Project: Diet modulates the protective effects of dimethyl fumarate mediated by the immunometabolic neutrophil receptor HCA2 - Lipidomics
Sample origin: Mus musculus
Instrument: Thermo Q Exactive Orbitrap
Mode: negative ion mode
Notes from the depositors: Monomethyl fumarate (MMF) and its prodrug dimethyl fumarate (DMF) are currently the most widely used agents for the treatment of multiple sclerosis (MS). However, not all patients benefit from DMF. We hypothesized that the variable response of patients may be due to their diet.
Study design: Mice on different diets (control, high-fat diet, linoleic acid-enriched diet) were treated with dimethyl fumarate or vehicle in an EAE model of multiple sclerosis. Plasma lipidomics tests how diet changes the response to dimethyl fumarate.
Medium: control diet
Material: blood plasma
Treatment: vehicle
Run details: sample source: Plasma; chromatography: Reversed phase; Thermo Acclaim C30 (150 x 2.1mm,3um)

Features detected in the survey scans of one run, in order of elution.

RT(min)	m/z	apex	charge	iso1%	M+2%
8.38	996.4899	2.6e5	1	76	-
8.38	2437.6701	2.1e5	-	-	-
8.38	1673.1197	2.0e5	-	-	-
8.38	1803.0605	2.0e5	-	-	-
8.38	980.5169	1.9e5	-	-	-
8.38	2546.6549	1.4e5	-	-	-
8.42	602.4827	7.6e5	-	-	-
8.42	770.5120	6.5e5	1	62	-
8.42	791.4838	4.6e5	-	-	-
8.42	792.4904	3.9e5	-	-	-
8.42	1670.1379	3.6e5	-	-	-
8.42	2323.6726	3.3e5	-	-	-
8.42	1518.1258	3.2e5	1	73	-
8.42	933.5667	3.2e5	-	-	-
8.42	1700.1423	2.5e5	-	-	-
8.42	1646.0992	2.5e5	-	-	-
8.46	1689.0995	6.4e5	1	90	56
8.46	867.5491	5.1e5	1	46	-
8.46	760.5576	4.9e5	-	-	-
8.46	688.4930	4.9e5	1	57	-
8.46	780.5208	3.8e5	1	55	-
8.46	791.5989	3.5e5	-	-	-
8.46	791.5872	3.5e5	-	-	-
8.46	1758.0873	1.5e5	-	-	-
8.46	766.5062	1.4e5	-	-	-
8.52	745.5035	5.9e5	-	-	-
8.52	2384.6882	5.8e5	1	130	108
8.52	690.5079	4.6e5	-	-	-
8.52	2555.6791	4.2e5	-	-	-
8.52	2452.6748	4.1e5	-	-	-
8.52	820.5731	3.7e5	-	-	-
8.52	2454.6717	3.6e5	-	-	-
8.52	2515.7068	3.5e5	-	-	-
8.58	1710.1613	6.4e5	-	-	-
8.58	890.5920	5.9e5	1	65	-
8.58	1819.1062	5.3e5	-	-	-
8.58	920.6033	4.7e5	1	44	-
8.58	866.5463	3.8e5	-	-	-
8.58	2624.6592	2.5e5	1	98	-
8.74	732.4982	4.9e5	-	-	-
8.80	2328.6312	4.8e5	-	-	-
8.80	265.7479	4.2e5	-	-	-
8.80	1600.0959	3.5e5	-	-	-
8.80	2404.6824	3.3e5	-	-	-
8.80	972.4908	3.0e5	-	-	-
8.80	898.5575	2.2e5	-	-	-
8.80	810.5664	1.9e5	-	-	-
8.86	746.5131	6.7e5	-	-	-
8.86	1622.1361	5.6e5	-	-	-
8.86	827.1912	5.1e5	-	-	-
8.86	1598.1023	3.8e5	-	-	-
8.86	303.2325	3.6e5	-	-	-
8.86	908.5633	3.1e5	1	56	-
8.86	265.8590	1.7e5	-	-	-
8.90	843.5476	4.5e5	-	-	-
8.90	2331.6875	3.1e5	-	-	-
8.90	1649.1523	3.1e5	-	-	-
8.90	2552.6547	1.5e5	-	-	-
8.97	2435.6646	6.7e5	1	85	-
9.03	1500.1017	4.4e5	-	-	-
9.08	689.5605	6.4e5	1	45	-
9.08	279.2325	6.3e5	-	-	-
9.08	948.4919	5.6e5	1	48	-
9.08	1507.1412	5.4e5	1	68	-
9.08	1551.0970	5.2e5	-	-	-
9.08	884.5646	3.1e5	-	-	-
9.08	257.7406	2.8e5	-	-	-
9.08	2363.6904	2.0e5	-	-	-
9.11	576.2759	6.6e5	-	-	-
9.11	819.5481	6.4e5	1	49	-
9.11	2709.9516	5.1e5	-	-	-
9.11	2308.6683	3.2e5	1	73	-
9.11	2334.6815	3.2e5	-	-	-
9.15	810.5261	4.7e5	-	-	-
9.15	1600.1507	2.4e5	1	117	-
9.15	2426.6725	1.7e5	-	-	-
9.21	293.1756	4.7e5	-	-	-
9.21	769.5035	3.2e5	-	-	-
9.21	1577.1120	3.2e5	-	-	-
9.21	260.5267	2.4e5	-	-	-
9.21	260.4149	2.0e5	-	-	-
9.26	2437.6873	7.8e5	1	119	98
9.26	2395.7054	7.2e5	1	116	97
9.26	818.5423	3.9e5	-	-	-
9.26	2420.7216	2.9e5	-	-	-
9.26	844.5987	2.0e5	-	-	-
9.32	600.5206	7.6e5	-	-	-
9.32	554.5152	7.6e5	-	-	-
9.32	860.5812	4.5e5	-	-	-
9.32	1648.1534	4.3e5	-	-	-
9.32	1696.0948	4.3e5	1	98	52
9.32	361.1632	4.2e5	-	-	-
9.32	2480.6655	4.0e5	1	64	-
9.32	2507.6800	3.9e5	-	-	-
9.32	2463.7016	3.2e5	1	111	105
9.32	2505.6651	2.9e5	-	-	-
9.32	2307.6499	2.8e5	-	-	-
9.32	845.5699	2.7e5	-	-	-
9.38	890.5916	5.8e5	-	-	-
9.38	1748.1247	5.3e5	-	-	-
9.38	873.5546	3.5e5	-	-	-
9.38	932.5648	3.1e5	-	-	-
9.38	1476.8573	2.3e5	1	91	-
9.38	946.5807	1.8e5	-	-	-
9.44	1717.1516	3.7e5	1	98	-
9.44	834.5270	3.3e5	-	-	-
9.44	2407.7179	2.9e5	-	-	-
9.49	841.6320	6.3e5	-	-	-
9.49	934.5829	4.7e5	-	-	-
9.49	1580.1701	4.3e5	-	-	-
9.49	787.5756	4.2e5	-	-	-
9.55	921.5649	3.3e5	-	-	-
9.55	2502.7097	3.3e5	1	69	53
9.55	2445.7230	3.2e5	1	146	-
9.55	2500.6994	1.9e5	-	-	-
9.55	2430.7113	1.2e5	-	-	-
9.61	2546.6793	7.5e5	1	153	-
9.61	2577.6481	7.3e5	1	129	-
9.61	2452.6853	6.3e5	1	121	91
9.61	2489.7069	5.5e5	1	117	69
9.61	730.5404	5.3e5	1	41	-
9.61	2660.6495	4.3e5	-	-	-
9.61	2529.6751	3.5e5	1	97	107
9.61	2682.6345	3.4e5	-	-	-
9.61	1704.1450	3.1e5	1	107	-
9.61	2476.6975	3.0e5	1	158	-
9.61	2427.6768	2.7e5	1	90	-
9.61	1761.1190	2.7e5	1	115	-
9.61	2568.6665	2.7e5	1	82	-
9.61	2658.6374	2.4e5	-	-	-
9.61	2601.6528	2.4e5	1	109	-
9.61	2519.6718	1.8e5	1	208	-
9.61	905.6106	1.8e5	-	-	-
9.61	2592.6785	1.8e5	-	-	-
9.61	2451.6862	1.7e5	-	-	-
9.61	2542.6666	1.6e5	-	-	-
9.61	2619.6437	1.4e5	-	-	-
9.61	2488.6953	1.3e5	-	-	-
9.68	1863.0761	5.2e5	1	64	-
9.68	1719.1506	3.6e5	1	96	-
9.68	343.9946	3.6e5	-	-	-
9.68	2615.6653	3.0e5	1	55	-
9.68	2645.6320	3.0e5	-	-	-
9.68	967.5521	2.7e5	-	-	-
9.68	1664.1777	2.2e5	1	80	-
9.68	1629.0841	2.1e5	-	-	-
9.68	1712.1000	2.1e5	-	-	-
9.68	2516.6984	2.1e5	1	78	-
9.68	2571.6866	2.1e5	-	-	-
9.68	2584.6848	1.9e5	1	71	-
9.68	2589.6556	1.8e5	-	-	-
9.68	2562.6686	1.6e5	-	-	-
9.68	2538.6699	1.5e5	-	-	-
9.73	756.5190	7.6e5	-	-	-
9.73	750.5464	5.7e5	-	-	-
9.73	814.5006	5.7e5	1	57	-
9.73	1089.5136	4.5e5	1	57	-
9.73	1805.1009	4.3e5	1	83	53
9.73	808.5132	3.7e5	-	-	-
9.73	776.5228	3.0e5	-	-	-
9.73	1831.1175	3.0e5	1	54	-
9.73	1931.0675	2.0e5	-	-	-
9.73	2647.6500	1.8e5	-	-	-
9.73	1874.0898	1.7e5	-	-	-
9.73	2544.6799	1.7e5	1	167	-
9.73	2625.6666	1.2e5	-	-	-
9.79	899.5666	4.9e5	1	48	-
9.79	1626.1662	3.0e5	-	-	-
9.79	2533.6836	1.7e5	1	94	-
9.79	2565.6512	1.4e5	-	-	-
9.79	2613.6540	1.3e5	-	-	-
9.79	2591.6758	1.2e5	-	-	-
9.79	1157.5016	1.2e5	-	-	-
9.84	964.5526	7.4e5	-	-	-
9.84	1646.1302	7.0e5	1	66	-
9.84	1748.1094	6.1e5	1	119	79
9.84	791.6079	5.5e5	1	41	-
9.84	1657.1338	5.1e5	1	102	68
9.84	1713.1136	4.7e5	1	79	49
9.84	1724.1088	4.4e5	1	164	-
9.84	1683.1418	3.7e5	1	50	-
9.84	1770.0892	3.6e5	-	-	-
9.84	1634.1339	2.6e5	-	-	-
9.84	1781.0983	2.5e5	1	80	62
9.84	1692.1459	2.1e5	-	-	-
9.84	808.5491	2.0e5	-	-	-
9.84	1619.1081	2.0e5	1	93	-
9.84	1793.1025	1.9e5	-	-	-
9.84	1760.1332	1.7e5	-	-	-
9.84	1818.1147	1.3e5	-	-	-
9.89	810.5301	7.8e5	1	46	-
9.89	1065.5129	6.5e5	1	52	-
9.89	976.5518	4.8e5	1	50	-
9.89	919.6170	4.5e5	1	62	-
9.89	1044.5399	2.3e5	-	-	-
9.89	987.6046	1.8e5	-	-	-
9.89	1816.1012	1.6e5	-	-	-
9.89	946.5338	1.2e5	-	-	-
9.89	405.1896	1.2e5	-	-	-
9.89	1655.1323	9.7e4	-	-	-
